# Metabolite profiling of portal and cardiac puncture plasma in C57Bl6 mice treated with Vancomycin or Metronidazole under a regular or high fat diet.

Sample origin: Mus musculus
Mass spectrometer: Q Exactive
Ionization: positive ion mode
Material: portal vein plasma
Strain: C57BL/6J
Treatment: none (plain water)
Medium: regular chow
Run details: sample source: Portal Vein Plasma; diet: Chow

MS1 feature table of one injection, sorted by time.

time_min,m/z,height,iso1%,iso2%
1.83,348.199,2.9e5,-,-
1.83,218.116,2.5e5,-,-
1.83,522.220,2.4e5,-,-
1.83,269.134,2.7e6,18,-
1.83,244.189,2.6e6,13,-
1.83,313.198,1.8e6,-,-
1.83,408.220,1.3e6,9,-
1.83,211.132,1.0e6,-,-
1.83,405.208,9.1e5,-,-
1.83,267.157,8.6e5,-,-
1.83,208.168,7.2e5,-,-
1.83,293.133,6.4e5,-,-
1.83,248.184,6.4e5,-,-
1.83,81.069,6.1e5,-,-
1.83,379.285,5.2e5,-,-
1.83,202.143,5.0e5,-,-
1.83,445.240,4.5e5,-,-
1.83,611.244,4.0e5,-,-
1.83,78.802,3.9e5,-,-
1.83,83.085,3.6e5,-,-
1.83,302.157,3.2e5,-,-
1.83,173.131,3.1e5,-,-
1.83,237.183,3.0e5,-,-
1.83,371.180,2.7e5,-,-
1.83,246.131,2.3e5,-,-
1.84,198.184,9.8e5,-,-
1.84,480.277,5.5e5,-,-
1.84,73.264,4.8e5,-,-
1.84,265.142,4.1e5,-,-
1.84,640.536,2.3e5,-,-
1.84,311.123,6.1e5,-,-
1.84,160.133,1.9e5,-,-
1.85,378.282,2.0e6,-,-
1.85,242.137,1.7e6,-,-
1.85,373.183,1.3e6,21,-
1.85,234.132,4.6e5,-,-
1.85,529.334,3.7e5,-,-
1.85,143.069,2.9e5,-,-
1.85,191.142,2.7e5,-,-
1.85,283.188,2.2e6,19,-
1.85,478.194,1.6e6,32,-
1.85,231.157,1.5e6,18,-
1.85,331.209,7.3e5,-,-
1.85,359.167,7.0e5,-,-
1.85,325.115,5.5e5,-,-
1.85,346.256,4.8e5,-,-
1.85,448.251,2.9e5,-,-
1.85,154.093,2.8e5,-,-
1.85,277.141,2.6e5,-,-
1.86,197.116,1.2e6,-,-
1.86,394.204,7.0e5,-,-
1.86,81.069,5.5e5,-,-
1.86,228.122,4.9e5,-,-
1.86,317.193,4.1e5,-,-
1.86,160.133,2.5e5,-,-
1.86,269.127,1.0e6,-,-
1.86,179.106,6.4e5,-,-
1.86,129.054,5.1e5,-,-
1.86,93.069,3.0e5,-,-
1.86,362.214,3.0e5,-,-
1.86,243.140,2.6e5,-,-
1.86,85.027,2.2e5,-,-
1.87,336.235,2.1e6,18,-
1.87,364.266,5.0e5,-,-
1.87,494.189,3.4e5,-,-
1.87,160.136,2.4e5,-,-
1.87,341.191,1.3e6,20,-
1.87,192.137,7.1e5,-,-
1.87,380.188,3.3e5,-,-
1.87,292.201,2.5e5,-,-
1.87,442.202,2.4e5,-,-
1.87,205.121,2.1e5,-,-
1.88,137.059,2.2e6,-,-
1.88,153.090,2.0e6,-,-
1.88,250.163,6.5e5,-,-
1.88,211.095,6.3e5,-,-
1.88,109.064,4.9e5,-,-
1.88,270.176,4.8e5,-,-
1.88,111.043,4.6e5,-,-
1.88,378.355,4.4e5,-,-
1.88,345.151,4.2e5,-,-
1.88,189.130,3.2e5,-,-
1.88,147.064,3.2e5,-,-
1.88,431.225,2.7e5,-,-
1.88,217.142,2.3e5,-,-
1.88,272.148,2.2e5,-,-
1.88,279.017,1.9e6,-,-
1.88,374.140,1.9e6,-,-
1.88,304.209,1.8e6,22,-
1.88,239.126,1.3e6,18,-
1.88,137.095,1.0e6,-,-
1.88,364.339,9.4e5,31,-
1.88,163.074,8.5e5,-,-
1.88,190.106,7.7e5,-,-
1.88,181.085,6.5e5,-,-
1.88,214.106,6.4e5,-,-
1.88,243.194,6.4e5,-,-
1.88,501.302,6.3e5,-,-
1.88,347.313,4.3e5,-,-
1.88,282.028,3.7e5,-,-
1.88,429.281,3.2e5,-,-
1.88,70.010,3.2e5,-,-
1.88,354.334,3.1e5,-,-
1.88,145.049,2.9e5,-,-
1.88,270.130,2.8e5,-,-
1.88,183.101,1.0e6,-,-
1.88,625.260,5.7e5,22,-
1.88,310.059,5.6e5,-,-
1.88,127.075,5.4e5,-,-
1.88,332.240,5.3e5,-,-
1.88,333.297,3.1e5,-,-
1.88,483.292,2.8e5,-,-
1.88,640.547,2.5e5,-,-
1.89,248.147,2.4e6,-,-
1.89,244.153,2.3e6,-,-
1.89,113.059,1.7e6,-,-
1.89,350.324,9.3e5,-,-
1.89,352.318,6.9e5,-,-
1.89,191.163,6.7e5,-,-
1.89,165.090,6.5e5,-,-
1.89,595.251,6.0e5,-,-
1.89,212.090,4.5e5,-,-
1.89,157.121,4.2e5,-,-
1.89,415.266,3.9e5,-,-
1.89,596.253,3.8e5,-,-
1.89,71.794,3.4e5,-,-
1.89,473.271,3.3e5,-,-
1.89,536.339,3.2e5,-,-
1.89,573.098,3.1e5,-,-
1.89,203.103,3.1e5,-,-
1.89,333.188,2.2e5,-,-
1.89,285.167,2.3e6,20,46
1.89,167.069,1.7e6,-,-
1.89,149.059,1.1e6,-,-
1.89,249.204,7.4e5,-,-
1.89,492.210,6.7e5,-,-
1.89,226.106,5.8e5,-,-
1.89,459.256,5.4e5,-,-
1.89,256.116,5.1e5,-,-
1.89,441.245,4.8e5,-,-
1.89,251.162,4.6e5,-,-
1.89,79.054,4.4e5,-,-
1.89,71.085,4.2e5,-,-
1.89,361.173,3.7e5,-,-
1.89,440.309,3.6e5,-,-
1.89,387.085,3.3e5,-,-
1.89,373.219,3.1e5,-,-
1.89,118.085,2.7e5,-,-
1.89,283.092,2.5e5,-,-
1.89,226.142,2.4e5,-,-
1.90,267.118,2.0e6,12,-
1.90,158.153,1.6e6,-,-
1.90,121.064,1.1e6,-,-
1.90,81.069,9.0e5,-,-
1.90,358.145,6.0e5,-,-
1.90,261.204,6.0e5,-,-
1.90,599.245,4.9e5,-,-
1.90,295.012,3.3e5,-,-
1.90,207.100,3.0e5,-,-
1.90,192.046,2.9e5,-,-
1.90,336.308,1.5e6,-,-
1.90,319.282,9.2e5,12,-
1.90,258.205,6.2e5,-,-
1.90,359.203,4.2e5,-,-
1.90,448.229,3.3e5,-,-
1.91,118.064,1.2e6,-,-
1.91,313.160,7.5e5,-,-
1.91,100.075,7.5e5,-,-
1.91,316.135,5.6e5,-,-
1.91,611.244,3.9e5,-,-
1.91,101.023,3.0e5,-,-
1.91,455.260,2.7e5,-,-
1.91,346.165,2.5e6,19,-
1.91,232.153,1.5e6,-,-
1.91,209.077,1.2e6,-,-
1.91,237.147,9.8e5,-,-
1.91,127.111,8.2e5,-,-
1.91,133.064,7.4e5,-,-
1.91,79.054,6.8e5,-,-
1.91,631.270,6.6e5,-,-
1.91,303.178,5.9e5,-,-
1.91,224.036,5.5e5,-,-
1.91,401.250,5.4e5,-,-
1.91,431.203,3.9e5,-,-
1.91,627.239,3.9e5,36,-
1.91,166.085,3.9e5,-,-
1.91,97.064,3.8e5,-,-
1.91,74.096,3.7e5,-,-
1.91,249.151,3.5e5,-,-
1.91,387.235,3.3e5,-,-
1.92,95.085,2.6e6,-,-
1.92,105.069,1.4e6,-,-
1.92,258.168,1.3e6,21,-
1.92,414.171,1.3e6,26,-
1.92,583.251,1.2e6,49,-
1.92,149.095,6.6e5,-,-
1.92,191.106,4.9e5,-,-
1.92,273.148,4.1e5,-,-
1.92,190.121,3.7e5,-,-
1.92,647.153,2.6e5,-,-
